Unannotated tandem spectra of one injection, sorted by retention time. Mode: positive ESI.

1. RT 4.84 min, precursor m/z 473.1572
• 131.0657  8
• 163.0397  100
• 164.0442  12
• 177.0532  7
• 181.0509  8
• 307.0808  8
• 307.1352  4
• 325.0919  12

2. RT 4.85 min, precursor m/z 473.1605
• 85.0277  5
• 163.0396  100
• 164.0430  11
• 177.0566  7
• 181.0526  4
• 307.0819  5
• 325.0941  14
• 326.0967  4

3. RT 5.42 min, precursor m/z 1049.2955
• 163.0405  100
• 164.0397  13
• 165.0573  15
• 181.0549  13
• 183.0659  63
• 184.0627  12
• 327.0819  12
• 327.1175  12
• 345.0948  24
• 363.1086  59
• 364.1101  11
• 388.7295  7
• 489.1304  7
• 507.1512  12
• 525.1830  7
• 746.6904  8
• 833.2523  7
• 869.3358  7

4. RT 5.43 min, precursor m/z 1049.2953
• 163.0374  100
• 164.0386  10
• 165.0536  5
• 181.0441  8
• 183.0659  39
• 184.0681  7
• 325.0904  6
• 327.0923  10
• 345.0948  17
• 346.1064  8
• 363.1084  56
• 364.1060  19
• 364.1624  6
• 489.1463  5
• 507.1515  10
• 507.1969  7
• 508.1470  6
• 525.2092  6

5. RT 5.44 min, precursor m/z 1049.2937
• 127.0402  4
• 163.0386  100
• 164.0414  10
• 165.0544  6
• 181.0491  6
• 183.0654  52
• 184.0646  6
• 325.0970  7
• 327.0792  14
• 328.0991  4
• 345.0990  19
• 346.0938  7
• 363.1071  66
• 364.1104  11
• 507.1483  5
• 508.1399  4
• 525.1519  4
• 526.1498  4

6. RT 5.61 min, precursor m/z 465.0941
• 69.0333  5
• 70.0621  7
• 85.0266  24
• 145.0559  5
• 274.1207  5
• 303.0475  100
• 304.0622  12

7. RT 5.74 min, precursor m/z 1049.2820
• 163.0388  100
• 164.0440  11
• 165.0516  11
• 181.0518  6
• 183.0647  54
• 184.0698  4
• 325.0958  5
• 327.0816  12
• 329.1051  3
• 345.0986  31
• 346.0976  7
• 363.1097  55
• 364.1102  14
• 489.1445  3
• 507.1502  9
• 508.1524  4
• 525.1498  6

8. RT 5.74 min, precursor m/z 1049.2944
• 163.0393  100
• 164.0427  8
• 165.0546  9
• 181.0482  7
• 183.0651  44
• 184.0704  6
• 309.0916  4
• 325.0907  7
• 327.0811  6
• 345.0953  23
• 346.1021  5
• 363.1083  45
• 364.1085  12
• 507.1513  7
• 525.1593  6

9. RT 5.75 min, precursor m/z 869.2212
• 163.0392  100
• 164.0403  10
• 165.0571  14
• 183.0667  7
• 271.0581  8
• 291.1476  5
• 309.1102  8
• 327.0894  14
• 345.1010  12
• 363.1079  8
• 471.1741  6
• 489.1385  10
• 507.1906  6
• 669.1955  10
• 671.1918  6
• 851.2307  7

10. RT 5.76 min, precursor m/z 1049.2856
• 163.0398  100
• 164.0417  12
• 165.0554  12
• 181.0513  7
• 183.0645  67
• 184.0670  5
• 325.0887  8
• 327.0878  9
• 345.0969  27
• 346.0953  4
• 363.1085  58
• 364.1108  12
• 489.1323  3
• 507.1495  8
• 507.2119  4
• 525.1592  7

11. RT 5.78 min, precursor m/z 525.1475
• 97.0281  4
• 99.0428  3
• 127.0374  3
• 137.0573  6
• 147.0436  6
• 163.0399  100
• 164.0449  11
• 165.0517  12

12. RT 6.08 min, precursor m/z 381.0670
• 107.0479  18
• 125.0211  4
• 127.0227  4
• 127.0517  3
• 135.0414  6
• 145.0271  5
• 155.0255  6
• 163.0386  100
• 164.0404  11
• 201.0357  3

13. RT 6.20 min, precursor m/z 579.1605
• 71.0474  7
• 85.0305  5
• 129.0533  9
• 163.0373  32
• 177.0565  14
• 201.0286  10
• 271.0632  100
• 271.1282  12
• 272.0631  13
• 273.0623  5
• 325.0788  5
• 433.1221  36
• 434.1185  11
• 434.2101  5

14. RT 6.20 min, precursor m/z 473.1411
• 85.0283  4
• 89.0372  4
• 123.0454  5
• 131.0448  6
• 149.0608  17
• 163.0395  100
• 164.0420  15
• 181.0500  5
• 283.1001  5
• 307.0810  11
• 311.0891  5
• 325.0877  6

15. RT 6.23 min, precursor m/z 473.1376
• 123.0439  5
• 131.0494  5
• 149.0598  17
• 163.0393  100
• 164.0434  11
• 283.0921  8
• 307.0803  8
• 311.0902  7

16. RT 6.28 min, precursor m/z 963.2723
• 163.0381  100
• 164.0389  10
• 181.0518  8
• 289.0620  4
• 289.1006  4
• 297.1199  7
• 298.1465  4
• 299.0653  4
• 307.0858  4
• 325.0902  47
• 326.0958  10
• 327.0946  5
• 459.1516  4
• 477.1515  9
• 478.1534  5
• 487.1163  7
• 639.2363  4
• 649.1664  4

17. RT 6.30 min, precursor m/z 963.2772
• 163.0399  100
• 164.0434  10
• 181.0486  13
• 289.0730  4
• 297.1207  4
• 307.1124  4
• 325.0939  52
• 326.0993  11
• 327.1043  7
• 477.1461  5
• 479.2244  4
• 487.1265  10
• 487.1919  4
• 488.1246  4
• 621.1953  4
• 639.2054  9
• 682.6304  4
• 934.2774  5

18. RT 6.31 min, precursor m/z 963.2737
• 163.0398  100
• 164.0429  9
• 181.0499  9
• 182.0487  4
• 297.0910  6
• 297.1327  4
• 325.0905  65
• 326.0923  12
• 327.1107  4
• 477.1535  4
• 478.1451  3
• 487.1264  12
• 488.1435  3
• 622.1866  4
• 639.1864  5
• 649.1740  4

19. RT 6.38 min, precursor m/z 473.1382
• 123.0444  5
• 131.0499  5
• 149.0605  12
• 163.0390  100
• 164.0431  11
• 283.0963  5
• 307.0810  7
• 311.0886  5

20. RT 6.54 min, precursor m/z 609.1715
• 71.0465  4
• 85.0308  7
• 129.0535  6
• 301.0693  100
• 302.0738  20
• 303.0735  4
• 463.1206  62
• 464.1201  15
• 465.1363  5

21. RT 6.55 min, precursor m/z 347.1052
• 81.0697  3
• 91.0533  5
• 119.0497  11
• 147.0434  100
• 148.0461  11
• 183.0648  4

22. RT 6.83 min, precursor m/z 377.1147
• 145.0277  29
• 177.0553  100
• 178.0586  15

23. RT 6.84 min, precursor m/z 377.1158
• 145.0290  19
• 177.0551  100
• 178.0556  13

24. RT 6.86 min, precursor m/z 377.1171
• 145.0292  20
• 177.0543  100
• 178.0593  10

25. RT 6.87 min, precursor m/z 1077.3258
• 177.0553  100
• 178.0583  10
• 183.0656  16
• 341.1008  5
• 359.1107  9
• 377.1233  30
• 378.1245  8
• 521.1667  5
• 539.1691  3

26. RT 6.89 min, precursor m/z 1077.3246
• 165.0569  3
• 177.0546  100
• 178.0580  11
• 183.0658  16
• 195.0663  3
• 339.1090  3
• 341.1028  7
• 359.1148  9
• 377.1226  32
• 378.1287  8
• 521.1679  5
• 539.1734  4

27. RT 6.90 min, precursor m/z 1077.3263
• 165.0553  5
• 177.0547  100
• 178.0578  11
• 183.0656  19
• 339.1047  4
• 341.0983  4
• 359.1147  10
• 377.1251  27
• 378.1256  6
• 521.1631  5
• 539.1768  4

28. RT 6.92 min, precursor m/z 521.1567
• 85.0289  6
• 93.0690  4
• 107.0528  5
• 109.0298  4
• 119.0499  5
• 131.0510  4
• 137.0625  5
• 145.0262  9
• 147.0448  9
• 165.0535  19
• 177.0546  100
• 178.0607  23
• 190.2458  5
• 287.0897  4
• 327.1076  4

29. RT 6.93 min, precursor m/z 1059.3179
• 73.0302  6
• 177.0553  100
• 178.0624  20
• 291.0834  5
• 303.0819  5
• 309.0960  9
• 339.0966  12
• 341.0924  11
• 359.1115  18
• 485.1629  6
• 503.1647  6
• 521.1655  20
• 685.2043  8
• 862.2430  6
• 879.2355  6
• 880.2778  9
• 1041.3223  6
• 1059.3198  10

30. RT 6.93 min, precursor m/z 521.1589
• 91.0518  5
• 95.0488  4
• 107.0515  5
• 119.0521  5
• 122.0648  4
• 134.1151  4
• 137.0613  13
• 145.0308  6
• 147.0460  7
• 156.0854  4
• 165.0563  17
• 166.0579  4
• 177.0549  100
• 178.0568  10
• 195.0662  5
• 291.0728  3
• 341.1078  3
• 359.1160  5

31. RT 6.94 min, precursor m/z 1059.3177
• 177.0546  100
• 183.0663  5
• 285.7325  5
• 309.0988  15
• 327.1104  5
• 339.1133  9
• 341.1025  8
• 342.1025  8
• 359.1127  10
• 503.1432  10
• 515.1440  5
• 521.1798  14
• 685.2237  7
• 861.2687  8
• 879.2736  8
• 880.3073  6
• 897.2896  6
• 1041.3203  8

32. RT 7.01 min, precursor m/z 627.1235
• 145.0299  4
• 163.0395  100
• 164.0429  15
• 181.0504  5
• 303.0514  21
• 304.0451  4
• 307.0838  8
• 325.0890  13

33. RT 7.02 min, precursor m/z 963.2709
• 163.0388  100
• 164.0442  9
• 179.0299  4
• 181.0532  18
• 289.0754  5
• 297.1123  5
• 325.0912  65
• 326.1189  5
• 477.1663  7
• 478.1569  4
• 487.1215  11
• 621.1815  4
• 639.2017  4
• 649.1774  3
• 927.2401  4

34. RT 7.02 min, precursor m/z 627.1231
• 145.0289  4
• 163.0386  100
• 164.0423  15
• 181.0475  5
• 303.0493  33
• 307.0739  8
• 325.0901  11

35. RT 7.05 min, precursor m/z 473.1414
• 123.0427  11
• 127.0356  5
• 131.0490  8
• 149.0608  22
• 163.0400  100
• 164.0425  12
• 283.0973  5
• 293.2365  4
• 307.0803  6
• 311.0959  6
• 325.1106  5

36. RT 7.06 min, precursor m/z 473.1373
• 91.0530  5
• 123.0445  7
• 131.0490  6
• 145.0341  4
• 149.0595  23
• 163.0392  100
• 164.0466  13
• 177.0505  5
• 243.0620  5
• 265.0720  5
• 307.0795  13
• 311.0861  5
• 312.0999  4
• 325.0902  5

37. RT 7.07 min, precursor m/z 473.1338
• 123.0447  6
• 131.0455  5
• 145.0267  4
• 149.0631  19
• 150.0711  7
• 163.0391  100
• 164.0419  13
• 181.0542  5
• 283.0926  8
• 307.0823  9
• 311.0912  7

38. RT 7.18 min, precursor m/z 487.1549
• 118.0328  6
• 123.0436  10
• 124.0445  7
• 137.0630  20
• 149.0597  20
• 163.0401  24
• 173.0608  7
• 177.0544  100
• 178.0591  11
• 201.0534  9
• 219.0788  6
• 279.1012  7
• 297.1205  27
• 321.0980  6
• 325.1045  28
• 326.1230  6
• 339.1357  10
• 343.1259  6

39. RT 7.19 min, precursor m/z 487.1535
• 85.0251  5
• 123.0446  9
• 137.0629  14
• 149.0594  11
• 149.1024  5
• 163.0387  6
• 173.0665  5
• 177.0548  100
• 178.0566  9
• 201.0555  11
• 265.0875  7
• 297.1130  34
• 298.1213  5
• 307.0945  7
• 321.0867  6
• 325.1115  21
• 326.1176  6
• 369.1364  5

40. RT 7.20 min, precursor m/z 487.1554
• 131.0498  6
• 137.0593  22
• 149.0619  10
• 163.0342  12
• 173.0584  6
• 177.0554  100
• 178.0581  8
• 201.0553  13
• 219.0618  5
• 265.0832  8
• 279.1019  5
• 297.1090  36
• 298.1213  4
• 307.0956  6
• 321.0986  12
• 325.1075  22
• 326.1060  5
• 339.1057  5

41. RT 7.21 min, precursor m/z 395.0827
• 107.0529  8
• 117.0289  7
• 117.0521  5
• 127.0321  7
• 145.0282  24
• 155.0428  5
• 177.0552  100
• 178.0529  19
• 183.0243  5

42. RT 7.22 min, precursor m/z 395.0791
• 91.0548  5
• 107.0478  20
• 117.0331  6
• 119.0479  7
• 125.0152  7
• 127.0309  11
• 137.0977  4
• 145.0272  32
• 149.0613  5
• 155.0308  7
• 157.0129  4
• 171.0194  4
• 177.0546  100
• 178.0592  21
• 183.0232  6
• 183.0818  3
• 185.0174  4
• 201.0330  5

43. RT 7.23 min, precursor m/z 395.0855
• 91.0520  3
• 107.0484  15
• 119.0492  3
• 125.0171  5
• 127.0339  4
• 145.0289  24
• 155.0319  3
• 177.0556  100
• 178.0588  21
• 183.0235  6
• 201.0332  7

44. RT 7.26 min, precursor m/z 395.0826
• 91.0536  4
• 107.0518  10
• 113.0139  5
• 117.0305  4
• 125.0163  7
• 127.0263  4
• 129.0288  4
• 145.0294  34
• 146.0333  3
• 149.0555  3
• 155.0305  4
• 177.0554  100
• 178.0598  11
• 183.0222  8
• 201.0300  4

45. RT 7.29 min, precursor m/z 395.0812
• 107.0520  12
• 125.0151  5
• 127.0312  7
• 145.0305  31
• 155.0282  8
• 177.0553  100
• 177.1422  3
• 178.0588  15
• 183.0114  4
• 201.0326  9

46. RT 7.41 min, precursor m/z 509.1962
• 163.0394  100
• 164.0436  17
• 175.0423  7
• 177.0593  8
• 185.1168  6
• 186.1028  5
• 307.0960  5
• 325.0923  13
• 326.1054  5
• 331.1186  5

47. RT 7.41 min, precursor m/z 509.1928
• 71.0737  5
• 163.0395  100
• 163.0994  7
• 164.0424  10
• 177.0612  4
• 181.0490  7
• 185.1171  11
• 307.0864  4
• 325.0880  11
• 384.0992  4
• 444.2299  4

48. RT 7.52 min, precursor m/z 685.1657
• 163.0383  100
• 164.0464  6
• 181.0441  7
• 183.0614  5
• 195.0639  4
• 207.0657  21
• 302.0295  4
• 307.0971  7
• 317.0638  80
• 318.0633  22
• 318.1194  6
• 325.0957  16
• 327.1003  8
• 409.0468  4
• 685.1749  7

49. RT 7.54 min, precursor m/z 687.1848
• 89.0457  4
• 163.0389  100
• 164.0426  9
• 181.0491  5
• 207.0696  4
• 317.0703  13
• 318.0662  9
• 325.0921  16
• 345.0930  4

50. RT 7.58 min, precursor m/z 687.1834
• 163.0389  100
• 164.0425  11
• 181.0496  8
• 307.0775  6
• 317.0710  4
• 325.0913  13

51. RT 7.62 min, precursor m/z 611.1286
• 135.0434  3
• 147.0447  14
• 148.0444  3
• 163.0387  100
• 164.0401  11
• 181.0490  5
• 287.0575  21
• 303.0470  7
• 307.0807  13
• 325.0923  8

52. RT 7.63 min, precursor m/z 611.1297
• 135.0471  4
• 147.0459  20
• 163.0408  100
• 164.0412  10
• 181.0525  7
• 285.1176  3
• 287.0555  28
• 288.0534  5
• 303.0535  4
• 307.0796  11
• 308.0757  3
• 325.0912  14
• 325.1544  4

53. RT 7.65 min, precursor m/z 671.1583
• 147.0606  5
• 163.0388  9
• 177.0573  6
• 201.0642  6
• 207.0641  100
• 208.0687  15
• 303.0502  19
• 304.0636  7
• 339.1080  6
• 339.1470  6
• 351.1218  7
• 369.1270  15
• 370.1155  7

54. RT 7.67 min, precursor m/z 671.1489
• 91.0557  5
• 163.0394  9
• 165.0581  4
• 177.0548  14
• 207.0665  100
• 208.0659  10
• 238.0883  4
• 303.0454  22
• 304.0434  5
• 339.1026  9
• 351.1092  10
• 369.1251  10
• 370.1114  5

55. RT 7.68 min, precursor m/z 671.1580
• 163.0411  6
• 175.0352  9
• 177.0548  14
• 207.0676  100
• 208.0686  13
• 303.0504  19
• 304.0692  16
• 305.0463  5
• 339.1133  6
• 351.1027  6
• 351.2043  5
• 352.1291  6
• 369.1124  16
• 370.1289  6

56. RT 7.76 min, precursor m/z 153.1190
• 65.0367  6
• 67.0542  52
• 69.0685  17
• 77.0371  8
• 79.0526  12
• 81.0702  19
• 91.0556  9
• 93.0702  10
• 107.0846  15
• 109.1017  100
• 110.1110  5

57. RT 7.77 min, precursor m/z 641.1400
• 177.0553  100
• 178.0577  13
• 303.0511  15
• 321.0984  9
• 339.1084  9

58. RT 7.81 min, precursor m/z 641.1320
• 145.0268  7
• 163.0408  7
• 177.0556  100
• 178.0583  12
• 303.0502  17
• 321.0958  13
• 339.1124  13
• 340.1101  4

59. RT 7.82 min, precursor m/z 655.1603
• 163.0361  11
• 177.0548  25
• 178.0628  10
• 191.8237  6
• 207.0669  5
• 287.0484  7
• 317.0650  100
• 318.0659  20
• 318.1421  8
• 331.0824  58
• 332.0837  9
• 339.1049  5

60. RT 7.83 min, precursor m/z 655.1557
• 163.0361  21
• 177.0571  32
• 287.0504  11
• 296.2242  5
• 317.0646  100
• 317.2510  5
• 318.0702  19
• 318.1401  6
• 321.0886  7
• 331.0811  68
• 332.0829  6

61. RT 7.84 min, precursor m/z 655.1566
• 163.0365  5
• 177.0560  28
• 178.0590  7
• 287.0608  4
• 317.0647  100
• 318.0653  28
• 319.0689  4
• 331.0802  35
• 332.0817  7

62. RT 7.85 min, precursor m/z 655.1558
• 145.0556  3
• 163.0401  5
• 177.0557  28
• 178.0582  4
• 317.0659  100
• 318.0690  19
• 319.0715  3
• 331.0829  25
• 332.0929  4
• 339.1047  3

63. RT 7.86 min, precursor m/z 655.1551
• 163.0389  4
• 177.0554  23
• 317.0657  100
• 318.0705  18
• 331.0816  20
• 332.0879  3
• 339.1242  3

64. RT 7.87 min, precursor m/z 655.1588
• 163.0369  3
• 177.0547  32
• 317.0647  100
• 318.0714  15
• 331.0811  15
• 332.0876  4

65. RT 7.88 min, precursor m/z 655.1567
• 177.0542  25
• 317.0648  100
• 318.0659  16
• 331.0833  7

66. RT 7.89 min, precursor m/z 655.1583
• 177.0564  28
• 178.0575  3
• 317.0648  100
• 318.0662  16
• 331.0798  7
• 339.1144  4

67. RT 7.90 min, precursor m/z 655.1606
• 177.0560  26
• 178.0586  4
• 317.0655  100
• 318.0675  19
• 331.0830  7
• 339.1102  5
• 655.1628  3

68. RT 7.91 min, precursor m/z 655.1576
• 163.0414  4
• 177.0565  23
• 178.0563  4
• 317.0653  100
• 318.0693  17
• 319.0616  4
• 331.0846  8
• 339.1072  3

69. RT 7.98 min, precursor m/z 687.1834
• 91.0538  3
• 119.0499  3
• 163.0396  100
• 164.0408  12
• 165.0461  6
• 177.0639  4
• 181.0526  8
• 327.0827  7
• 345.0933  9

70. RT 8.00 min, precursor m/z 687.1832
• 163.0397  100
• 164.0444  16
• 165.0541  6
• 181.0524  4
• 327.1010  3
• 345.0978  9
• 687.1876  12

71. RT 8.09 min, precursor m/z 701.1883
• 145.0268  5
• 163.0383  100
• 164.0447  15
• 177.0521  27
• 179.0701  16
• 181.0490  8
• 197.0800  8
• 307.0819  6
• 325.0896  26
• 326.1022  8
• 331.0762  6
• 339.1052  4

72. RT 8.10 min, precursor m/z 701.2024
• 163.0400  100
• 164.0440  9
• 177.0551  12
• 179.0730  13
• 181.0537  9
• 195.0663  4
• 197.0834  6
• 307.0833  4
• 325.0915  17
• 339.1061  4
• 341.1188  6

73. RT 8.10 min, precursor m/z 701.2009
• 163.0387  100
• 164.0458  8
• 177.0562  12
• 179.0711  16
• 181.0494  13
• 197.0777  7
• 307.0861  5
• 325.0917  22
• 326.1013  3

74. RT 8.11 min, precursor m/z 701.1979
• 163.0388  100
• 164.0427  7
• 177.0563  8
• 179.0697  15
• 181.0472  11
• 197.0809  4
• 307.0766  5
• 325.0905  19
• 326.0960  4

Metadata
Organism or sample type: Eremophila weldii
Acquired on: micrOTOF-Q II
Run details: phylogenetic clade: h3; material: leaf extract; setting: eremean
Study: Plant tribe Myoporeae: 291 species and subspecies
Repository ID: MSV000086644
